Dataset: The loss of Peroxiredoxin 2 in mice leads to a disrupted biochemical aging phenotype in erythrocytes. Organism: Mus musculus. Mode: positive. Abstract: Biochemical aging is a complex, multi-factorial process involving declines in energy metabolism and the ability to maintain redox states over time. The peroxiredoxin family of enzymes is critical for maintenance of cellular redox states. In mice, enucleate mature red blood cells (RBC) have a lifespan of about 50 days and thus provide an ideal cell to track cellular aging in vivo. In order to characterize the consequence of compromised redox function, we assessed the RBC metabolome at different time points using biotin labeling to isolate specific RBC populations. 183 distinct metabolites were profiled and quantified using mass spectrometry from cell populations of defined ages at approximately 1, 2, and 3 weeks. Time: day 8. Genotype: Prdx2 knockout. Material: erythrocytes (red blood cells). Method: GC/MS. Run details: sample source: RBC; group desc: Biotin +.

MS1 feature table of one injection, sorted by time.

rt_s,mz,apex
352,131.1,6.0e4
354,120.0,6.8e4
356,76.7,1.5e5
356,189.1,8.6e4
356,209.1,8.6e4
356,69.0,1.4e5
356,96.1,7.7e4
357,133.1,7.8e4
358,96.5,6.4e4
359,120.0,7.5e4
359,188.1,1.2e5
359,119.4,6.1e4
359,146.0,2.0e5
359,131.1,9.2e4
359,132.1,7.6e4
359,58.1,7.1e4
359,71.1,7.0e4
360,72.2,1.9e5
360,188.4,1.7e5
360,66.1,1.1e5
360,99.2,8.5e4
360,172.2,7.7e4
360,204.2,5.9e4
360,74.1,1.9e5
360,130.6,7.5e4
360,56.0,6.0e4
360,173.2,6.7e4
360,59.2,6.0e4
361,130.2,1.2e5
361,69.3,8.4e4
361,193.1,6.7e4
361,205.9,6.7e4
361,68.6,6.3e4
362,76.1,1.0e5
362,192.1,2.7e5
362,135.1,7.5e4
362,70.0,7.2e4
362,191.0,1.6e5
362,179.1,1.2e5
362,123.1,8.8e4
362,163.1,7.4e4
362,145.4,7.0e4
363,206.3,6.6e4
363,281.4,6.8e4
364,71.9,1.1e5
364,69.1,1.0e5
364,59.1,6.3e4
364,96.1,8.8e4
365,188.4,5.7e4
365,191.2,1.0e5
366,205.9,7.5e4
367,267.0,5.8e4
367,119.1,5.8e4
367,66.1,5.7e4
367,209.2,7.8e4
368,76.7,1.1e5
368,100.2,1.7e5
368,171.0,1.2e5
368,169.3,7.9e4
368,56.0,7.4e4
368,99.6,1.2e5
369,144.0,6.4e4
369,201.2,7.4e4
371,281.1,2.6e5
371,287.7,8.6e4
371,169.8,1.9e5
371,144.7,1.8e5
371,220.1,1.1e5
371,84.1,1.0e5
371,184.5,9.1e4
371,304.8,7.0e4
371,176.1,2.7e5
371,129.8,2.7e5
371,268.2,2.7e5
371,161.0,2.4e5
371,114.1,2.4e5
371,310.2,2.1e5
371,164.3,2.0e5
371,129.0,1.9e5
371,56.2,1.9e5
371,101.1,1.8e5
371,66.0,1.7e5
371,288.1,1.6e5
371,266.1,1.6e5
371,288.9,1.6e5
371,239.1,1.4e5
371,126.1,1.3e5
371,306.4,1.3e5
371,229.2,1.2e5
371,186.9,1.1e5
371,308.6,9.5e4
371,307.0,9.5e4
371,213.9,9.4e4
371,279.1,9.2e4
371,265.3,9.1e4
371,109.0,8.8e4
371,97.1,8.7e4
371,309.4,8.3e4
371,238.1,8.1e4
371,219.3,7.9e4
